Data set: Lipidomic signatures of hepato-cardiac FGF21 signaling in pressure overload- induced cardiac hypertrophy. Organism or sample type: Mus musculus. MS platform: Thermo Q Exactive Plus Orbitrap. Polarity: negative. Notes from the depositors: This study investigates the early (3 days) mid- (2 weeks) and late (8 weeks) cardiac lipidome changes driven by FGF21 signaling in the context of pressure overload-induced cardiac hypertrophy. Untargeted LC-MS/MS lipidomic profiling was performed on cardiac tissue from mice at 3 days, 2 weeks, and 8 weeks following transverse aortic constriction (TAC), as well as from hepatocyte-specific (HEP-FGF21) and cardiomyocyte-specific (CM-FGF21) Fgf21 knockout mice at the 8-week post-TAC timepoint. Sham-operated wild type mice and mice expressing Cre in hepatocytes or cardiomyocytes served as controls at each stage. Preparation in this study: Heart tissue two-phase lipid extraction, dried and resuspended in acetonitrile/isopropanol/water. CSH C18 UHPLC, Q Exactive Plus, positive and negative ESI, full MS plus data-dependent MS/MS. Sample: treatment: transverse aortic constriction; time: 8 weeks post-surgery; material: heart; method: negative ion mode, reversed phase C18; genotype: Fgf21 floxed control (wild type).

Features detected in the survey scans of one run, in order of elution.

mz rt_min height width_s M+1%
856.5879 6.42 1.2e5 8 -
317.0063 6.42 1.1e5 14 -
447.0281 6.42 1.1e5 3 -
250.9945 6.43 1.1e5 10 -
839.6182 6.43 1.0e5 8 -
242.9054 6.43 8.9e4 7 -
192.9883 6.43 8.8e4 7 -
234.9993 6.43 7.8e4 9 -
487.0206 6.43 7.2e4 10 -
859.5874 6.45 3.0e5 10 -
818.5343 6.45 2.4e5 17 53
792.5550 6.45 2.0e5 9 -
770.5129 6.45 1.0e5 6 -
337.0294 6.45 8.9e4 7 -
846.4380 6.45 8.0e4 5 -
837.5396 6.45 7.9e4 5 -
812.5816 6.45 7.3e4 3 -
663.0478 6.45 7.1e4 5 -
241.0100 6.45 6.0e4 3 -
474.2856 6.45 5.8e4 5 -
313.1646 6.45 5.7e4 7 -
758.5132 6.46 2.5e5 10 -
820.4229 6.46 1.6e5 6 46
709.6465 6.46 1.4e5 17 -
246.8234 6.46 1.3e5 10 -
726.5080 6.46 1.3e5 8 -
1001.5064 6.46 9.2e4 5 82
651.0477 6.46 7.0e4 7 -
211.8483 6.46 7.0e4 8 -
557.0252 6.46 6.7e4 7 -
481.0129 6.46 5.9e4 7 -
966.5534 6.47 9.7e4 5 -
746.6055 6.47 9.0e4 6 -
786.5661 6.47 7.7e4 5 -
840.6210 6.47 7.4e4 5 -
214.8506 6.47 7.2e4 9 -
262.9949 6.47 6.9e4 11 -
465.0178 6.47 6.0e4 7 -
860.5907 6.49 2.1e5 10 -
936.4545 6.49 1.5e5 7 -
844.5957 6.49 1.4e5 14 -
206.8498 6.49 1.4e5 11 -
176.8579 6.49 1.3e5 9 -
208.8481 6.49 9.9e4 5 -
240.8247 6.49 9.7e4 6 -
341.0048 6.49 8.9e4 5 -
742.6319 6.49 8.5e4 4 -
222.9997 6.49 6.3e4 5 -
433.0117 6.49 6.1e4 7 -
937.4533 6.51 3.1e5 9 67
178.8575 6.51 2.6e5 7 -
174.8596 6.51 2.3e5 13 -
886.4548 6.51 1.8e5 7 -
746.6149 6.51 1.7e5 21 -
179.8589 6.51 1.6e5 7 -
200.9970 6.51 9.4e4 9 -
527.0343 6.51 9.2e4 10 -
333.8562 6.51 8.1e4 6 -
212.8448 6.51 7.7e4 7 -
245.0038 6.51 7.0e4 6 -
231.0044 6.51 6.9e4 10 -
441.0202 6.51 6.6e4 5 -
429.0364 6.51 6.6e4 6 -
212.9968 6.51 5.9e4 4 -
200.8578 6.52 2.8e5 6 -
580.4945 6.52 1.8e5 6 -
744.5636 6.52 1.4e5 9 -
774.5355 6.52 1.2e5 8 -
201.8580 6.52 9.4e4 10 -
285.0003 6.52 7.8e4 6 -
230.9880 6.52 6.7e4 9 -
523.0595 6.52 6.0e4 6 -
926.4012 6.54 1.8e5 4 67
281.2484 6.54 7.9e4 5 -
904.4442 6.55 2.6e5 10 64
922.3993 6.55 1.7e5 8 -
763.6043 6.55 7.3e4 7 -
235.0028 6.55 7.3e4 6 -
523.0222 6.55 6.8e4 14 -
289.0112 6.55 6.5e4 9 -
923.3991 6.56 2.3e5 8 80
545.0253 6.56 8.9e4 13 -
219.0042 6.56 6.5e4 9 -
331.0225 6.56 5.8e4 8 -
919.4001 6.57 1.8e5 7 -
743.5267 6.57 1.7e5 6 -
381.0192 6.57 1.4e5 5 -
229.0087 6.57 7.7e4 45 -
267.0092 6.57 7.4e4 15 -
775.5315 6.59 1.1e5 5 -
431.0158 6.59 7.6e4 6 -
879.5950 6.60 2.3e5 11 -
869.5374 6.60 1.0e5 10 -
832.5507 6.60 1.0e5 6 -
214.9929 6.60 8.7e4 43 -
415.0210 6.60 8.5e4 14 -
333.0178 6.60 7.7e4 8 -
505.0318 6.60 7.0e4 10 -
501.0361 6.60 6.7e4 44 -
916.5384 6.61 3.5e5 9 52
793.5362 6.61 2.2e5 10 -
756.5187 6.61 1.9e5 8 -
820.5538 6.61 1.6e5 9 -
757.0509 6.61 8.0e4 7 -
463.0226 6.63 1.1e5 24 -
579.0281 6.63 7.0e4 10 -
417.0000 6.63 6.9e4 8 -
170.9862 6.64 1.5e5 31 -
399.0100 6.64 1.1e5 11 -
218.9877 6.64 1.1e5 17 -
259.0007 6.64 9.6e4 37 -
248.9988 6.64 6.3e4 7 -
523.0400 6.64 5.8e4 5 -
870.5470 6.65 1.4e5 13 53
289.0112 6.65 7.2e4 12 -
207.0041 6.65 6.1e4 31 -
201.9399 6.66 3.2e5 28 -
950.4912 6.66 2.3e5 9 -
868.5354 6.66 1.8e5 9 -
279.2328 6.66 1.6e5 9 -
255.2326 6.66 1.1e5 11 -
188.9969 6.66 9.6e4 31 -
224.9958 6.66 5.8e4 28 -
819.5515 6.67 3.5e5 11 -
200.9391 6.67 2.4e5 23 -
951.4902 6.67 2.4e5 11 83
203.9400 6.67 2.1e5 26 -
746.6096 6.67 1.1e5 9 -
230.9310 6.67 1.0e5 5 -
465.0177 6.67 9.2e4 6 -
477.0180 6.67 7.8e4 20 -
297.1466 6.67 7.6e4 8 -
918.5446 6.67 7.1e4 6 -
220.9836 6.67 6.6e4 17 -
206.9878 6.67 6.6e4 25 -
202.9387 6.69 3.7e5 28 -
198.9408 6.69 3.4e5 24 -
206.9415 6.69 2.0e5 31 -
212.9972 6.69 9.4e4 17 -
175.8876 6.69 8.7e4 32 -
161.8881 6.69 8.5e4 33 -
437.0232 6.69 7.7e4 11 -
238.9318 6.69 6.7e4 19 -
224.9949 6.69 6.6e4 6 -
182.9863 6.69 6.2e4 30 -
161.8843 6.71 3.7e5 18 21
158.8918 6.71 3.0e5 32 -
688.4922 6.71 1.4e5 7 51
250.9946 6.71 9.4e4 31 -
230.9876 6.71 7.5e4 7 -
766.5389 6.71 6.0e4 8 -
300.9917 6.71 5.8e4 21 -
235.9304 6.71 5.7e4 17 -
178.8872 6.72 1.3e5 25 -
160.8875 6.72 5.9e4 8 -
273.0166 6.73 1.1e5 8 -
226.9941 6.73 7.8e4 34 -
219.0043 6.73 7.7e4 20 -
696.4979 6.74 1.2e5 6 -
463.0225 6.74 6.7e4 26 -
571.0409 6.74 6.3e4 6 -
481.0125 6.74 5.7e4 18 -
708.4980 6.75 1.3e5 6 -
291.0073 6.75 1.2e5 26 -
782.5345 6.75 8.0e4 12 -
233.9301 6.75 7.5e4 21 -
234.9994 6.75 7.1e4 31 -
569.0242 6.75 6.9e4 23 -
477.0376 6.75 6.7e4 13 -
589.0317 6.75 6.0e4 14 -
180.9883 6.77 8.5e4 62 -
202.9928 6.77 7.9e4 16 -
413.0254 6.77 6.0e4 27 -
948.4702 6.78 1.6e5 10 60
822.5662 6.78 7.9e4 7 -
455.0142 6.78 6.3e4 23 -
419.0332 6.78 5.9e4 24 -
976.5074 6.79 1.1e5 12 -
356.9992 6.79 6.3e4 26 -
671.0353 6.79 6.1e4 19 -
910.3897 6.79 6.1e4 6 -
545.0252 6.79 5.9e4 29 -
315.0075 6.79 5.9e4 32 -
693.0370 6.79 5.8e4 14 -
845.5663 6.80 1.5e5 10 -
818.5501 6.80 1.1e5 7 -
915.3900 6.80 9.6e4 7 -
401.0425 6.80 7.5e4 11 -
854.4281 6.80 7.1e4 6 -
894.5500 6.80 6.8e4 11 -
533.0424 6.80 6.6e4 25 -
942.5539 6.81 1.5e5 12 -
245.0040 6.81 7.7e4 24 -
358.9972 6.81 6.4e4 13 -
479.0337 6.81 6.4e4 11 -
838.4334 6.83 3.3e5 7 62
874.5608 6.83 9.1e4 15 -
896.5638 6.83 8.6e4 13 56
913.3896 6.83 7.7e4 5 -
353.0243 6.83 7.0e4 32 -
495.0285 6.83 6.6e4 17 -
563.0328 6.83 6.0e4 11 -
964.4665 6.83 5.7e4 8 -
768.5554 6.84 2.7e5 10 56
887.4367 6.84 2.6e5 7 -
355.0201 6.84 1.2e5 23 -
916.3896 6.84 1.2e5 7 -
437.0232 6.84 9.8e4 4 -
152.9956 6.84 7.5e4 16 -
162.9975 6.84 7.1e4 29 -
222.9992 6.84 6.7e4 25 -
607.0405 6.84 6.2e4 9 -
253.0100 6.84 5.9e4 19 -
797.5344 6.85 3.7e5 9 58
977.5064 6.85 2.1e5 10 47
914.3891 6.85 1.2e5 5 -
943.5568 6.85 9.4e4 14 -
846.5696 6.85 9.3e4 13 -
305.0230 6.85 8.5e4 24 -
734.5138 6.85 8.0e4 19 -
595.0222 6.85 7.9e4 29 -
886.4392 6.85 7.7e4 7 -
559.0407 6.85 7.6e4 16 -
547.0213 6.85 7.5e4 16 -
421.0124 6.85 7.2e4 8 -
509.0238 6.85 6.9e4 21 -
519.0266 6.85 6.7e4 45 -
573.0199 6.85 6.2e4 6 -
645.0192 6.85 6.0e4 7 -
251.1399 6.85 6.0e4 20 -
274.9957 6.85 5.9e4 18 -
218.1291 6.85 5.8e4 17 -
172.8885 6.87 8.7e4 22 -
308.9978 6.87 8.1e4 30 -
387.0270 6.87 8.0e4 29 -
257.0048 6.87 6.7e4 29 -
429.0367 6.87 5.9e4 20 -
875.5638 6.87 5.8e4 8 -
230.9875 6.87 5.8e4 17 -
763.6041 6.88 1.2e5 54 -
742.6323 6.88 9.6e4 27 -
339.0083 6.88 7.2e4 29 -
433.0117 6.88 6.8e4 31 -
253.1192 6.88 6.3e4 20 -
583.0396 6.88 6.3e4 26 -
231.9311 6.88 6.0e4 8 -
890.5925 6.89 1.4e5 11 -
401.0058 6.89 7.4e4 9 -
209.0033 6.89 7.2e4 21 -
818.5330 6.90 1.2e5 14 -
766.5510 6.90 8.3e4 9 -
192.9884 6.90 7.5e4 35 -
469.0295 6.90 6.9e4 35 -
279.1715 6.91 8.5e4 20 -
186.8869 6.92 2.1e5 17 -
221.1288 6.92 1.0e5 41 -
373.0112 6.92 9.0e4 6 -
891.5958 6.92 6.7e4 11 -
511.0397 6.92 6.3e4 23 -
297.1464 6.92 6.0e4 14 -
383.0154 6.94 1.0e5 30 -
792.5556 6.95 2.1e5 8 54
851.5645 6.95 1.8e5 27 -
243.0772 6.95 1.1e5 27 -
341.0040 6.95 7.5e4 21 -
844.5352 6.96 1.0e5 9 50
186.9977 6.96 1.0e5 41 -
342.8554 6.96 7.4e4 14 -
204.9885 6.96 7.1e4 31 -
840.6214 6.96 7.1e4 27 -
236.9952 6.96 6.7e4 34 -
447.0276 6.96 6.4e4 31 -
985.5114 6.96 5.7e4 5 -
913.4535 6.97 3.1e5 9 56
178.8576 6.97 1.5e5 9 -
212.9100 6.97 6.6e4 14 -
321.0179 6.97 5.8e4 20 -
832.5125 6.99 8.5e4 9 -
243.8990 6.99 7.1e4 9 -
899.5665 6.99 6.5e4 7 72
307.0020 6.99 5.8e4 23 -
912.4554 7.00 1.0e5 8 -
743.5439 7.02 8.2e4 10 -
942.4049 7.02 8.1e4 16 -
939.4061 7.02 6.3e4 10 -
368.9997 7.02 6.0e4 25 -
864.4498 7.03 3.1e5 11 69
242.9055 7.03 2.7e5 11 -
840.5766 7.03 2.7e5 9 61
762.6009 7.03 2.6e5 20 -
337.0295 7.03 8.8e4 32 -
176.8576 7.03 8.3e4 13 -
940.4055 7.03 6.8e4 10 83
219.1132 7.05 8.7e4 32 -
243.9057 7.05 5.9e4 13 -
178.8575 7.06 2.0e5 5 -
283.0010 7.06 7.8e4 33 -
230.9880 7.06 6.5e4 10 -
268.9855 7.06 6.1e4 22 -
216.8531 7.06 6.0e4 12 -
204.8781 7.06 5.9e4 8 -
911.5665 7.07 1.3e5 8 53
381.0197 7.07 6.3e4 29 -
205.8769 7.09 6.4e4 15 -
731.4879 7.10 1.8e5 9 41
159.0551 7.10 7.1e4 63 -
782.4961 7.10 6.0e4 3 -
855.5961 7.12 3.6e5 10 26
787.5977 7.12 1.8e5 9 -
210.8476 7.12 1.8e5 10 -
894.3908 7.12 1.2e5 9 -
577.0317 7.12 8.3e4 10 -
335.8564 7.12 7.9e4 15 -
1430.0224 7.12 7.6e4 3 -
331.0214 7.12 6.1e4 10 -
541.0308 7.12 5.9e4 30 -
593.0432 7.12 5.8e4 16 -
497.0245 7.13 9.1e4 20 -
888.3884 7.13 9.0e4 7 -
198.8634 7.13 8.9e4 11 -
866.5915 7.13 8.3e4 5 -
171.0187 7.13 6.6e4 75 -
896.4443 7.15 3.1e5 13 -
890.3883 7.15 2.4e5 8 61
889.3895 7.15 1.9e5 6 -
776.5436 7.15 1.5e5 6 -
886.3897 7.15 1.0e5 5 -
792.5674 7.15 9.7e4 5 -
166.0861 7.15 7.5e4 25 -
176.8580 7.16 1.6e5 10 -
760.5287 7.16 8.4e4 7 -
279.1635 7.16 7.5e4 83 -
747.1856 7.16 6.9e4 8 -
888.4498 7.16 6.8e4 6 -
844.4435 7.18 3.7e5 9 53
745.8443 7.18 7.0e4 6 -
814.5009 7.19 3.0e5 10 43
768.5538 7.19 9.4e4 9 -
878.4273 7.19 8.9e4 8 -
897.4464 7.19 8.8e4 13 -
568.4945 7.19 8.4e4 6 -
313.1645 7.19 6.7e4 5 -
641.0443 7.19 6.3e4 33 -
791.5641 7.21 3.0e5 15 -
894.4440 7.21 2.9e5 10 -
475.0215 7.21 7.0e4 4 -
224.9956 7.21 6.3e4 8 -
726.6456 7.22 1.4e5 28 -
906.5508 7.22 8.0e4 11 -
451.0392 7.23 6.6e4 24 -
160.9725 7.23 6.6e4 69 -
600.5211 7.23 6.4e4 5 -
265.1479 7.25 1.9e5 23 -
179.8559 7.25 1.4e5 26 -
208.8480 7.25 1.3e5 15 -
179.8590 7.26 2.7e5 17 -
877.4518 7.26 2.4e5 8 -
326.1880 7.26 2.1e5 53 -
1488.0430 7.26 1.5e5 9 76
311.1635 7.26 1.4e5 57 -
156.0653 7.26 7.4e4 66 -
565.0483 7.26 7.3e4 3 -
353.2008 7.26 6.8e4 27 -
555.0286 7.26 5.8e4 5 -
381.0199 7.27 7.0e4 12 -
321.0178 7.27 7.0e4 10 -
445.0314 7.27 6.8e4 8 -
839.6191 7.28 1.4e5 30 -
781.5025 7.28 1.4e5 7 58
262.9949 7.28 7.7e4 20 -
209.8798 7.28 7.6e4 18 -
236.9952 7.28 6.7e4 28 -
762.5375 7.28 6.2e4 6 -
180.8548 7.30 1.5e5 23 -
925.4530 7.30 1.3e5 7 51
186.1124 7.30 1.3e5 72 -
924.4713 7.30 1.1e5 12 -
219.1132 7.30 1.0e5 24 -
878.4537 7.30 1.0e5 7 -
205.8769 7.30 9.7e4 24 -
309.1744 7.30 6.6e4 56 -
633.0374 7.30 6.3e4 8 -
313.1649 7.30 6.1e4 5 -
954.4039 7.32 1.1e5 8 -
1490.0496 7.32 7.7e4 5 -
210.8478 7.33 2.4e5 14 -
915.4052 7.33 1.1e5 10 -
213.8462 7.33 6.1e4 9 -
212.8486 7.35 3.4e5 14 -
209.8490 7.35 2.4e5 15 -
182.8604 7.35 2.2e5 14 -
206.8499 7.35 2.2e5 14 -
176.8582 7.35 2.1e5 16 -
265.1477 7.35 1.6e5 6 -
248.8255 7.35 1.6e5 11 -
211.8491 7.35 1.5e5 22 -
916.4052 7.35 1.2e5 8 79
161.9123 7.35 1.2e5 30 -
298.1564 7.35 1.0e5 47 -
181.8560 7.35 9.9e4 25 -
